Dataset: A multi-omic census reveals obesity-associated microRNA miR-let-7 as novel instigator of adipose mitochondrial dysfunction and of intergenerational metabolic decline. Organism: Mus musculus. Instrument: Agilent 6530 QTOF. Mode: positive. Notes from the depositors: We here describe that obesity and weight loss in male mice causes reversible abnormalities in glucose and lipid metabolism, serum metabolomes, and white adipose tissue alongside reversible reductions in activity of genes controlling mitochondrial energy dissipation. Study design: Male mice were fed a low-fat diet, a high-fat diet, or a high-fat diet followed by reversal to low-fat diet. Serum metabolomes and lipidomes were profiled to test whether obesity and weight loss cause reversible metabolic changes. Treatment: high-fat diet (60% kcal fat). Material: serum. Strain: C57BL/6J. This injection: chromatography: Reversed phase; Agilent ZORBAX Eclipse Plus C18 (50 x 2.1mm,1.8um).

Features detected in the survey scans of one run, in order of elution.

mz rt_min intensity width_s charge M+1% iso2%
257.302 8.71 9.8e2 3 - - -
999.691 8.71 9.2e2 30 - - -
361.221 8.71 8.9e2 5 - - -
261.136 8.71 8.4e2 8 - - -
678.477 8.71 7.6e2 21 - - -
915.419 8.71 7.6e2 3 - - -
167.035 8.71 7.6e2 3 - - -
135.003 8.71 7.3e2 10 - - -
422.325 8.72 1.8e3 25 - - -
722.506 8.72 9.7e2 17 1 50 -
239.149 8.72 6.9e2 3 - - -
438.501 8.72 1.2e3 3 - - -
273.167 8.73 8.2e2 21 - - -
90.936 8.73 7.6e2 13 - - -
417.297 8.73 1.6e3 8 - - -
103.131 8.73 1.1e3 13 - - -
598.626 8.73 8.0e2 13 - - -
383.204 8.74 1.6e3 3 1 26 -
128.149 8.74 9.6e2 3 - - -
195.124 8.74 8.1e2 26 - - -
496.420 8.74 7.4e2 2 - - -
469.413 8.75 1.0e3 4 - - -
195.126 8.75 9.7e2 2 - - -
770.851 8.75 9.4e2 43 - - -
408.366 8.75 9.2e2 8 - - -
452.394 8.75 8.3e2 7 - - -
1013.681 8.75 7.5e2 7 - - -
418.305 8.75 6.8e2 2 - - -
498.899 8.76 1.3e3 4 - - -
468.419 8.76 2.5e3 6 - - -
294.178 8.76 7.5e2 5 - - -
861.617 8.77 8.4e2 4 - - -
448.354 8.77 7.7e2 6 - - -
242.926 8.78 9.2e2 8 - - -
360.339 8.78 7.3e2 3 - - -
998.699 8.78 6.7e2 10 - - -
443.300 8.78 1.5e3 2 - - -
456.305 8.79 7.9e2 3 - - -
178.121 8.79 8.2e2 5 - - -
261.132 8.80 1.2e3 9 - - -
407.205 8.80 7.0e2 6 - - -
182.190 8.81 1.4e3 37 - - -
349.236 8.81 1.1e3 3 - - -
276.167 8.81 1.0e3 6 - - -
167.034 8.81 7.1e2 7 - - -
352.338 8.81 1.1e3 7 - - -
501.166 8.81 9.1e2 3 - - -
766.528 8.82 8.9e2 4 - - -
294.182 8.83 6.9e2 2 - - -
391.287 8.83 1.6e3 8 - - -
426.315 8.83 8.4e2 6 - - -
121.171 8.83 7.5e2 5 - - -
147.984 8.84 9.2e2 3 - - -
257.301 8.84 8.3e2 6 - - -
452.519 8.84 1.1e3 5 1 32 -
147.078 8.84 8.6e2 11 - - -
1013.668 8.84 8.6e2 9 - - -
340.356 8.85 1.7e3 5 - - -
294.938 8.85 1.1e3 5 - - -
664.457 8.85 9.2e2 36 - - -
135.002 8.85 7.9e2 28 - - -
810.555 8.85 6.8e2 13 - - -
383.201 8.85 6.7e2 3 - - -
838.843 8.85 6.7e2 3 - - -
702.859 8.86 1.0e3 2 - - -
229.273 8.86 8.1e2 16 - - -
501.170 8.86 8.8e2 7 - - -
899.450 8.86 7.4e2 4 - - -
184.986 8.87 8.8e2 12 - - -
448.353 8.87 7.9e2 4 - - -
122.093 8.88 1.5e3 24 - - -
634.878 8.88 1.0e3 18 - - -
271.150 8.88 8.3e2 11 - - -
448.347 8.88 7.7e2 7 - - -
114.067 8.88 1.2e3 26 - - -
276.170 8.88 1.2e3 7 - - -
294.940 8.88 1.1e3 37 - - -
468.410 8.88 8.3e2 10 - - -
861.619 8.88 7.6e2 4 - - -
294.177 8.88 7.1e2 3 - - -
1013.678 8.88 7.0e2 6 1 78 -
408.369 8.88 7.0e2 3 - - -
124.086 8.89 9.1e2 16 - - -
90.935 8.89 7.7e2 3 - - -
147.982 8.90 1.2e3 6 - - -
1011.676 8.90 8.7e2 19 - - -
184.982 8.90 7.2e2 3 - - -
149.121 8.90 6.9e2 4 - - -
678.474 8.91 9.8e2 9 - - -
403.231 8.91 9.7e2 4 - - -
426.217 8.91 6.7e2 4 - - -
425.217 8.91 1.4e3 6 - - -
328.387 8.92 7.0e2 7 - - -
158.155 8.92 7.9e2 15 - - -
498.902 8.93 1.5e3 38 - - -
352.340 8.93 1.2e3 13 - - -
145.113 8.93 1.1e3 6 - - -
672.521 8.93 1.0e3 5 1 51 -
722.504 8.94 9.4e2 7 - - -
147.076 8.94 8.6e2 7 - - -
459.278 8.94 8.5e2 19 - - -
128.151 8.94 8.0e2 9 - - -
628.499 8.94 1.4e3 4 - - -
634.451 8.95 8.6e2 17 1 40 -
360.340 8.95 7.2e2 5 - - -
418.299 8.95 6.7e2 3 - - -
455.305 8.95 2.0e3 6 - - -
121.169 8.95 8.0e2 7 - - -
227.126 8.96 2.1e3 22 - - -
150.025 8.96 9.4e2 8 - - -
304.301 8.96 7.8e2 4 - - -
273.168 8.96 7.2e2 5 - - -
480.237 8.96 1.5e3 26 - - -
584.476 8.96 1.5e3 5 - - -
391.285 8.96 1.3e3 6 - - -
702.865 8.97 1.0e3 10 - - -
861.611 8.97 8.2e2 12 1 44 -
443.306 8.97 1.7e3 45 - - -
458.281 8.97 1.4e3 7 - - -
685.435 8.97 1.2e3 7 - - -
873.621 8.97 7.8e2 15 - - -
274.275 8.97 7.4e2 3 - - -
455.309 8.98 2.3e3 19 1 43 -
406.203 8.98 1.8e3 30 - - -
485.192 8.98 1.6e3 32 - - -
100.184 8.98 8.6e2 10 - - -
999.690 8.98 8.0e2 13 1 60 -
426.317 8.98 7.5e2 3 - - -
860.611 8.99 2.2e3 20 - - -
294.179 8.99 9.1e2 8 - - -
663.454 8.99 1.7e3 54 1 49 -
405.299 8.99 1.7e3 25 - - -
634.871 8.99 1.3e3 5 - - -
435.336 8.99 1.1e3 11 - - -
276.165 8.99 9.5e2 2 - - -
770.843 8.99 7.2e2 4 - - -
540.448 9.00 1.8e3 4 1 40 -
685.441 9.00 8.2e2 5 - - -
178.124 9.00 7.7e2 14 - - -
239.156 9.00 6.7e2 3 - - -
943.991 9.00 1.8e3 77 - - -
496.423 9.00 1.8e3 2 - - -
501.379 9.00 8.8e2 5 - - -
496.418 9.01 1.5e3 5 - - -
457.339 9.01 2.6e3 2 - - -
501.375 9.01 1.4e3 4 - - -
413.324 9.02 2.2e3 4 - - -
408.368 9.02 2.2e3 4 1 37 -
453.399 9.02 9.8e2 2 - - -
452.397 9.02 2.0e3 4 - - -
369.298 9.02 1.9e3 4 - - -
364.342 9.02 1.5e3 4 1 30 -
242.925 9.02 1.3e3 13 - - -
497.418 9.02 7.3e2 4 - - -
1012.677 9.02 7.3e2 4 - - -
1013.668 9.03 9.4e2 10 - - -
294.183 9.03 9.4e2 5 - - -
331.206 9.03 6.9e2 3 - - -
447.350 9.04 1.8e3 5 - - -
406.205 9.04 1.5e3 5 - - -
685.431 9.04 9.0e2 3 - - -
426.310 9.04 7.8e2 7 - - -
341.358 9.04 7.0e2 19 - - -
227.128 9.05 1.3e3 3 - - -
145.115 9.05 9.7e2 3 - - -
501.164 9.05 9.5e2 13 - - -
435.341 9.06 7.4e2 3 - - -
899.441 9.06 1.2e3 10 - - -
103.131 9.06 1.1e3 36 - - -
59.061 9.07 1.1e3 4 - - -
998.699 9.07 8.3e2 18 - - -
100.184 9.07 8.2e2 6 - - -
304.300 9.07 7.8e2 3 - - -
406.305 9.08 6.8e2 5 - - -
217.106 9.08 1.7e3 11 - - -
458.283 9.08 1.2e3 4 - - -
276.169 9.08 1.0e3 11 - - -
417.300 9.09 1.8e3 18 - - -
997.695 9.09 1.5e3 23 - - -
471.274 9.09 7.9e2 7 - - -
340.360 9.10 1.9e3 23 - - -
447.344 9.10 1.7e3 8 - - -
417.297 9.10 1.6e3 3 - - -
383.206 9.10 6.7e2 3 - - -
391.284 9.11 1.4e3 11 - - -
271.150 9.11 9.1e2 4 - - -
332.330 9.11 6.8e2 4 - - -
304.299 9.11 6.7e2 4 - - -
434.335 9.12 4.1e3 61 - - -
122.094 9.12 1.4e3 25 - - -
261.134 9.12 9.8e2 3 - - -
274.273 9.12 9.0e2 8 - - -
678.468 9.12 7.9e2 2 - - -
407.210 9.12 7.6e2 3 - - -
294.183 9.13 8.0e2 2 - - -
100.155 9.13 1.3e3 5 - - -
273.169 9.13 8.9e2 7 - - -
1014.677 9.13 7.3e2 7 - - -
685.433 9.14 9.6e2 5 - - -
195.126 9.14 8.1e2 11 - - -
